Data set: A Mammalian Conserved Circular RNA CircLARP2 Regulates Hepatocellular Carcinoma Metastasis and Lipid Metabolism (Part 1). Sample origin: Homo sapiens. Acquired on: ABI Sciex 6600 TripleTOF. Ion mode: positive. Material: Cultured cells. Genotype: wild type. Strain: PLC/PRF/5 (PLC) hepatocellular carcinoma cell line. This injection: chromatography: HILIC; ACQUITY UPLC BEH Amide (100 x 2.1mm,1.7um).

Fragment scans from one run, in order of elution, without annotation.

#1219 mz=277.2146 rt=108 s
m/z (Th): 81.0671,157.0607
I: 100,100

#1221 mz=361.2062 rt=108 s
m/z (Th): 116.0539,117.0522,129.0194
I: 100,100,100

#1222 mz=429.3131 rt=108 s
m/z (Th): 102.0954,200.1990,225.9991,228.2397,256.2651,268.3033,326.2746,326.3051,341.0199,429.3156
I: 20,40,20,20,100,20,20,60,20,40

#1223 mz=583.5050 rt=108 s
m/z (Th): 583.1250,583.2404,583.3082
I: 50,100,50

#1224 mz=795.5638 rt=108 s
m/z (Th): 184.0783,185.0596,185.0825,612.5267,654.5509,654.5724,736.4454,782.5598,793.1501
I: 100,20,20,20,20,40,20,20,20

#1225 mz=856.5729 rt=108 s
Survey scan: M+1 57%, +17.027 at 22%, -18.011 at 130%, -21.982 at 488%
m/z (Th): 669.4249,683.4150,754.5587,782.5204,797.4499,797.4896,798.5256,798.5574
I: 100,100,100,100,100,100,100,100

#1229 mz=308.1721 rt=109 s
m/z (Th): 258.2729
I: 100

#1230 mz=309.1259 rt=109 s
m/z (Th): 59.0471,237.0696
I: 100,100

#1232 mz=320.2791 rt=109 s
m/z (Th): 57.0653,88.0813,102.0924,121.0830,149.0879,157.0780,158.0394,158.0500,188.0861,202.0720,228.2138,228.2350,258.2480,258.2751,272.2949,302.1076
I: 33,33,33,33,33,33,33,100,33,33,33,100,33,67,67,33

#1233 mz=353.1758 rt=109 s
m/z (Th): 81.0694,116.0507,136.0558,160.0330,177.0726,268.1393,278.0853,292.0492,336.1221
I: 50,100,50,50,50,50,50,50,50

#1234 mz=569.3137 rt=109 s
m/z (Th): 256.2466,569.3077
I: 25,100

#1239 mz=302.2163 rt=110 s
m/z (Th): 43.0534,55.0537,58.0621,69.0671,71.0809,85.0988,88.0760,106.0792,118.0835,136.0624,137.0559,170.0896,198.2133,240.2587,242.2470,242.2623,258.2774,274.0926,284.2919,290.2629
I: 33,33,33,33,33,33,33,67,33,33,33,33,33,33,100,100,33,33,100,33
